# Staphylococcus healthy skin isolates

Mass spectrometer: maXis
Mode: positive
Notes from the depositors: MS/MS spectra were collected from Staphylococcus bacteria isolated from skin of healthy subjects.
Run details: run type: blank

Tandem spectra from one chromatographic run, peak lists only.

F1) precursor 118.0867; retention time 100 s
strong (>30%): 118.084
medium (5-30%): 82.051

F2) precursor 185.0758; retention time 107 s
strong (>30%): 181.954 185.076
medium (5-30%): 97.024 131.089 140.105 160.977 165.142

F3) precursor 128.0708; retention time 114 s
strong (>30%): 128.074
medium (5-30%): 91.053

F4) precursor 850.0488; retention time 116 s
strong (>30%): 808.005 850.041
medium (5-30%): 227.912 227.989 233.085 236.970 245.932 266.927 296.113 338.926 339.951 348.985 429.948 431.888 431.936 432.925 438.887 480.021 560.202 642.744 675.895 675.977 676.978 807.700 807.824 807.882 808.990
weak (<5%): 264.942

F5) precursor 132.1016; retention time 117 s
strong (>30%): 132.104
medium (5-30%): 85.967 87.101 122.010
weak (<5%): 129.907

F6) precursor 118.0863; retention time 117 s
strong (>30%): 118.085

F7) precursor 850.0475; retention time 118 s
strong (>30%): 808.004
medium (5-30%): 227.930 232.924 236.963 257.900 268.926 339.942 358.930 404.190 404.722 411.951 431.948 443.034 470.948 487.086 503.929 541.971 543.959 581.961 584.968 622.017 623.022 639.300 655.982 675.991 717.630 807.802 808.997

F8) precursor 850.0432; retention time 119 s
strong (>30%): 808.003
medium (5-30%): 228.902 230.005 230.915 236.966 237.951 245.940 246.893 254.924 254.971 256.869 258.934 267.014 301.011 319.848 358.957 359.954 360.910 368.980 503.953 513.914 543.963 675.993 808.162 808.653 809.018 847.962 850.044

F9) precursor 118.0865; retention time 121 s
strong (>30%): 118.084
medium (5-30%): 117.841 117.991
weak (<5%): 117.168

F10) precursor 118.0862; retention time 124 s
strong (>30%): 118.087
medium (5-30%): 118.056

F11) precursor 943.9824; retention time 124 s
strong (>30%): 943.989
medium (5-30%): 292.841 306.950 323.225 402.897 437.922 486.810 495.057 553.435 662.953 754.773 769.951 841.011

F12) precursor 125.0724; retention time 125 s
strong (>30%): 125.073
medium (5-30%): 84.959 97.077

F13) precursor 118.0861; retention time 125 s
strong (>30%): 118.088
medium (5-30%): 102.056

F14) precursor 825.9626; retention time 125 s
strong (>30%): 825.962
medium (5-30%): 211.012 245.896 257.927 314.872 321.928 329.984 331.943 337.889 340.912 358.861 359.909 362.901 383.955 390.910 421.080 449.917 456.834 474.959 542.937 581.934 630.820 673.938 693.962 695.945 790.960 803.828 823.014

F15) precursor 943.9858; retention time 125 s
strong (>30%): 943.997
medium (5-30%): 185.085 223.098 293.161 345.039 348.978 377.879 414.981 456.049 498.858 527.925 571.894 574.754 592.549 623.008 730.009 789.620 790.006 791.971 938.847
weak (<5%): 592.705 773.081 864.612 933.460

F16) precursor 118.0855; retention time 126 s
strong (>30%): 118.087
medium (5-30%): 100.899

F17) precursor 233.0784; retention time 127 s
strong (>30%): 233.081
medium (5-30%): 190.939

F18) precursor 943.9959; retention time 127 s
strong (>30%): 943.996
medium (5-30%): 169.042 284.152 384.953 415.226 438.725 465.932 505.815 516.132 521.818 528.969 598.995 618.854 643.947 648.993 751.922 752.077 787.169 798.606 813.948 822.029 842.541 862.169 937.712

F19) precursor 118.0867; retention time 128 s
strong (>30%): 118.085
weak (<5%): 87.124

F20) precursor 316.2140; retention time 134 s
strong (>30%): 316.213
medium (5-30%): 102.092 120.965 185.081 201.007 233.122 239.028 270.983 272.100
weak (<5%): 239.195

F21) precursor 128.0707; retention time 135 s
strong (>30%): 128.071
medium (5-30%): 91.056 99.080 100.075 114.062

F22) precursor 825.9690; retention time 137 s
strong (>30%): 825.977
medium (5-30%): 241.856 245.889 252.928 263.895 272.936 335.904 337.906 356.923 357.906 358.878 359.906 394.997 416.070 427.907 435.153 469.832 469.925 471.905 498.975 539.862 553.928 581.879 583.956 693.955 695.955 822.041 823.024

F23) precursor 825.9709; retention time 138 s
strong (>30%): 469.919 825.969
medium (5-30%): 205.072 226.999 244.886 251.075 269.001 321.934 330.923 337.884 371.999 387.901 449.935 460.916 510.599 519.997 523.971 546.880 561.963 581.898 581.933 598.222 620.023 657.960 674.915 693.943 789.988 822.034

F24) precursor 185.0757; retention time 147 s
strong (>30%): 185.078
medium (5-30%): 90.942 130.958 134.831 150.129 161.970 163.813

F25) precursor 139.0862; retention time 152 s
strong (>30%): 121.073 139.085
medium (5-30%): 80.949 97.997 98.979 109.075 120.046
weak (<5%): 121.050

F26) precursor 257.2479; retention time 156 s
strong (>30%): 101.060 155.184 169.151 184.175 187.177 197.121
medium (5-30%): 102.094 124.009 239.145

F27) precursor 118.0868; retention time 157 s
strong (>30%): 118.086
weak (<5%): 76.932

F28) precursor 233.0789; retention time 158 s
strong (>30%): 233.077
medium (5-30%): 124.046 161.111 215.159 217.112

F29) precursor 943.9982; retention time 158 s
strong (>30%): 943.988
medium (5-30%): 173.053 223.055 267.116 320.910 358.862 388.719 388.833 426.215 460.118 555.795 563.669 581.097 671.237 692.980 697.667 729.630 755.927 763.183 768.165 801.638 851.718 902.023

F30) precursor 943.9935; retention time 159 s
strong (>30%): 197.056 288.002 291.113 312.943 329.183 360.888 416.896 436.780 469.109 472.871 497.108 538.990 565.964 577.224 610.749 652.751 655.974 703.678 724.065 740.890 746.599 790.026 804.675 935.961
medium (5-30%): 702.763 755.929 801.785 808.053

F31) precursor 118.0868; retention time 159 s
strong (>30%): 118.084
medium (5-30%): 100.039

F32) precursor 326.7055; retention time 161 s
strong (>30%): 185.164 244.126
medium (5-30%): 86.092 98.984 102.042 130.046 147.071 150.058 165.059 170.141 197.132 213.161 227.098 245.104 245.129 246.142 285.282 303.301 305.039 309.051 311.211 317.047 317.697 320.169 321.103 325.087
weak (<5%): 222.975 287.997

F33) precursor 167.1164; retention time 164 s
strong (>30%): 167.119
medium (5-30%): 102.970 105.033 116.001 125.990 143.993

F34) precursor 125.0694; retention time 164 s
strong (>30%): 125.071
medium (5-30%): 124.088 125.029

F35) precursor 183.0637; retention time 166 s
strong (>30%): 159.970 183.064
medium (5-30%): 83.078 97.972 123.068 141.940 141.959 142.835 155.120 159.938 160.960 165.085 165.107

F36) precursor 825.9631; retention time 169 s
strong (>30%): 825.961
medium (5-30%): 197.125 215.146 223.111 233.077 235.112 263.916 288.853 293.895 309.902 357.895 358.853 359.118 359.884 406.926 439.104 467.884 467.928 565.941 579.931 581.915 636.893 694.960 695.930 709.172 720.124 736.726 801.816

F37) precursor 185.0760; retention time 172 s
strong (>30%): 75.030 126.091 127.026 156.123 163.104 163.114 179.112
medium (5-30%): 160.809 178.970 179.967 181.132

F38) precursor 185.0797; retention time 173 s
strong (>30%): 112.108 116.961 125.098 140.114 143.963 157.131 162.975 163.117 167.103 169.085

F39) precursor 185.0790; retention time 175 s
strong (>30%): 95.019 125.064 156.143 167.157 169.070 171.037 181.127 185.077
medium (5-30%): 107.077 143.068 143.925 162.906 163.115 166.086 174.066 181.937

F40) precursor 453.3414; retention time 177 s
strong (>30%): 453.345
medium (5-30%): 167.105 182.122 183.164 185.075 195.117 199.965 209.161 210.138 230.033 257.195 271.091 300.071 326.276 332.939 335.132 337.225 391.210 405.724 409.982 411.035 435.284

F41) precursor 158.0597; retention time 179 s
strong (>30%): 158.057
medium (5-30%): 125.003 130.083 151.961 153.978
weak (<5%): 141.089

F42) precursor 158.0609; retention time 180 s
strong (>30%): 158.060
medium (5-30%): 106.942 106.970 125.001 139.984

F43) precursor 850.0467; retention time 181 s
strong (>30%): 808.009
medium (5-30%): 102.080 200.914 201.041 227.093 246.914 249.044 254.971 295.004 299.917 304.891 339.947 368.855 388.115 451.958 474.952 543.982 566.940 569.955 573.933 627.960 634.012 675.993 676.974 695.993 800.798 809.025 850.054

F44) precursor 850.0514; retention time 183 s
strong (>30%): 808.004
medium (5-30%): 120.079 194.000 227.933 228.919 236.947 245.951 247.919 266.899 313.935 359.959 383.929 388.980 423.749 472.950 500.996 540.217 545.964 563.906 563.990 570.694 584.968 664.932 675.987 807.883 808.980 809.019 809.987

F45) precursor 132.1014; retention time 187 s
strong (>30%): 86.092 132.100
medium (5-30%): 90.902 96.053 105.033 121.962

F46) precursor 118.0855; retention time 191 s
strong (>30%): 118.086
medium (5-30%): 118.062

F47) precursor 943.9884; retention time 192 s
strong (>30%): 943.993
medium (5-30%): 173.070 219.101 252.123 363.973 480.492 504.803 518.001 540.572 566.614 575.668 594.789 613.846 641.792 642.203 660.747 695.077 728.481 739.020 749.005 784.854 800.789 853.193 860.837 886.712 937.844
weak (<5%): 442.125 509.618

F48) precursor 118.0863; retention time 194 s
strong (>30%): 118.081
medium (5-30%): 117.111 118.126

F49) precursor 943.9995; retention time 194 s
strong (>30%): 944.005
medium (5-30%): 251.125 256.816 277.077 347.195 369.377 397.748 520.106 568.903 590.929 600.625 600.901 728.206 733.028 750.856 769.301 825.957 839.792 888.798 928.231
weak (<5%): 665.451 839.993 924.186

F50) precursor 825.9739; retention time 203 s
strong (>30%): 132.092 219.110 220.106 228.903 245.893 275.118 299.928 320.887 337.902 339.142 352.130 357.905 386.086 406.718 449.895 467.928 488.930 515.865 563.905 575.868 581.896 648.165 677.964 695.949 713.951 745.036 785.111 822.039

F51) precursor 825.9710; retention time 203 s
strong (>30%): 263.900 825.976
medium (5-30%): 202.003 229.916 231.117 233.107 251.143 251.882 261.106 266.894 272.907 337.897 366.925 396.741 434.795 449.919 465.908 469.918 523.906 527.943 561.882 577.988 581.974 582.933 616.657 657.832 805.961 823.009
